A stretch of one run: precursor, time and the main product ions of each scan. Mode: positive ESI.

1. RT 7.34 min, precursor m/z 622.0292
strong (>30%): 622.0290
medium (5-30%): 540.0051
weak (<5%): 289.9420 291.9373 321.2405 322.2446 331.9552 351.9587 393.9702 395.9655 413.9782 415.9712 455.9862 457.9850 475.9944 477.9899 541.0098 558.0159

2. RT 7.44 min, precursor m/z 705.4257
strong (>30%): 705.4240
weak (<5%): 121.0669 247.2025 359.2995 365.1476 423.1996 702.4057 702.9142

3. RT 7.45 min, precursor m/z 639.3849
strong (>30%): 639.3824
medium (5-30%): 636.3721
weak (<5%): 89.0615 121.0695 133.0850 147.0784 149.0994 155.0979 177.1101 221.1428 247.2057 291.2390 365.1359 407.1996 596.3351 636.8721 637.3742

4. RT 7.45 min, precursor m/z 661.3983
strong (>30%): 661.3953
medium (5-30%): 365.1344
weak (<5%): 89.0602 121.0632 133.0821 247.2053 380.2385 658.3823 658.8856 659.3955

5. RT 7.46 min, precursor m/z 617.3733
strong (>30%): 540.0051 617.3699
medium (5-30%): 351.9610 393.9721 413.9778 415.9737 455.9875 475.9946 477.9880 558.0168 614.3558
weak (<5%): 121.0637 133.0837 319.2255 331.9526 353.9552 457.9825 614.8654

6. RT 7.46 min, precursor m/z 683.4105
strong (>30%): 683.4079
medium (5-30%): 247.2035
weak (<5%): 133.0837 497.3858 680.9036 681.4012

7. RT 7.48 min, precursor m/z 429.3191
strong (>30%): 429.3199
medium (5-30%): 253.1992 271.2057 369.1736
weak (<5%): 143.0856 145.0982 147.1195 289.2192 353.2065 370.1782 371.2107

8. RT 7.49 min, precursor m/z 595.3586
strong (>30%): 595.3569
medium (5-30%): 247.1995 279.2300 295.1339 297.2415 298.2382 319.2254 371.2045 592.8560
weak (<5%): 592.3558 592.4138

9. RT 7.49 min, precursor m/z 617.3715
strong (>30%): 319.2248 540.0065
medium (5-30%): 320.2281 393.9702 413.9785 415.9718 455.9855 475.9942 477.9905 558.0168 617.3679
weak (<5%): 309.9481 321.2313 331.9538 351.9610 353.9548 395.9681 457.9846

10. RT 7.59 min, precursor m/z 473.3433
strong (>30%): 473.3457
weak (<5%): 229.1593 371.2168 381.3243 427.3199

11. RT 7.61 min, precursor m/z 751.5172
strong (>30%): 751.5169
medium (5-30%): 749.5048
weak (<5%): 432.6966

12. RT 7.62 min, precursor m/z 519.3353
strong (>30%): 517.3749 519.3338
medium (5-30%): 516.3224 516.8162 517.3303

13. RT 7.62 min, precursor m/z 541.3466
strong (>30%): 541.3471
medium (5-30%): 319.2248 371.2076 538.3353 539.2758
weak (<5%): 539.3423

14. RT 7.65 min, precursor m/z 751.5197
strong (>30%): 751.5201
medium (5-30%): 319.2256 320.2291
weak (<5%): 323.2561 324.2589 455.2747 457.2867 749.5022

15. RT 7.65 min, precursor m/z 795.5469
strong (>30%): 795.5444
weak (<5%): 319.2268 495.3497 606.5648 607.5614 711.9118 729.9341 793.5270

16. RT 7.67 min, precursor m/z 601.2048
strong (>30%): 601.2054
medium (5-30%): 233.0790 381.0962 479.1678
weak (<5%): 133.0873 234.0807 261.1080 382.0966 421.1222 480.1701

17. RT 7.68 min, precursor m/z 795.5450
strong (>30%): 795.5446
weak (<5%): 606.5646 607.5629 729.9325 731.9396 793.5340

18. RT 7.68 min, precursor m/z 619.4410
strong (>30%): 540.0051 619.4392
medium (5-30%): 331.9525 393.9714 413.9766 415.9731 455.9862 475.9948 477.9893 558.0166 617.4239
weak (<5%): 289.9409 329.9579 351.9592 353.9544 395.9675 457.9784 541.0124

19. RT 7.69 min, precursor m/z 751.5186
strong (>30%): 751.5189
weak (<5%): 133.0827 622.0155 749.4918

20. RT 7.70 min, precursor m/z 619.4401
strong (>30%): 540.0063 619.4391
medium (5-30%): 393.9707 415.9727 455.9880 475.9936 477.9899 558.0160
weak (<5%): 289.9446 331.9530 333.9495 351.9600 353.9541 391.9753 413.9763 457.9802 541.0081 617.4210

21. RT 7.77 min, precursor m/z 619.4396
strong (>30%): 619.4398
medium (5-30%): 475.9928 477.9889 540.0057 558.0176
weak (<5%): 287.9485 289.9415 331.9534 333.9498 351.9619 353.9545 393.9709 395.9695 413.9779 415.9721 455.9870 457.9822 541.0081

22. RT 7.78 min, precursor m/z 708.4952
strong (>30%): 707.4919 708.4948

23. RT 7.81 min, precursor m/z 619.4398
strong (>30%): 321.2403 619.4399
medium (5-30%): 322.2444 477.9895 540.0063 558.0161
weak (<5%): 323.2475 331.9545 351.9594 393.9708 413.9765 415.9728 455.9875 475.9952

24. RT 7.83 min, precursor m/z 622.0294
strong (>30%): 321.2407 619.4404 622.0295
medium (5-30%): 322.2439 540.0065 620.4426
weak (<5%): 323.2476 331.9541 393.9725 413.9759 415.9716 455.9877 475.9937 477.9903 541.0101 558.0168

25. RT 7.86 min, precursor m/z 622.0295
strong (>30%): 619.4400 622.0291
medium (5-30%): 540.0065 620.4425
weak (<5%): 289.9433 321.2407 331.9520 351.9587 353.9559 393.9709 413.9766 415.9728 455.9883 457.9842 475.9940 477.9895 541.0090 558.0164

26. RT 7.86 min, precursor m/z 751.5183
strong (>30%): 751.5188

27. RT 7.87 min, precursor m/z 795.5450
strong (>30%): 795.5442
weak (<5%): 325.1951 355.2763 501.2574 502.2645 606.5529 607.5567 729.9374 747.9523 793.5287

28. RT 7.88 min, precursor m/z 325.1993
strong (>30%): 325.1983
medium (5-30%): 269.1356

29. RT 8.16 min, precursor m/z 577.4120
strong (>30%): 397.3475 575.4129
medium (5-30%): 303.1833 398.3517
weak (<5%): 285.1718 399.3559 415.3552 577.4172

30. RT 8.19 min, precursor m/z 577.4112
strong (>30%): 397.3473 575.4124
medium (5-30%): 303.1854 398.3493
weak (<5%): 285.1754 379.3360 399.3557 415.3510

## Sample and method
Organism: Homo sapiens
MS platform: maXis
Study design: Untargeted LC-MS/MS metabolomics of human fecal samples extracted with methanol.
Preparation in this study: Standard methanol extraction of feces; C18 reversed-phase UHPLC; Bruker maXis Impact Q-TOF, positive mode LC-MS/MS.
Run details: extract: methanol; method: C18 RP-UHPLC, positive mode, maXis Impact; material: feces
Data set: DDW fecal samples
Keywords: human, fecal
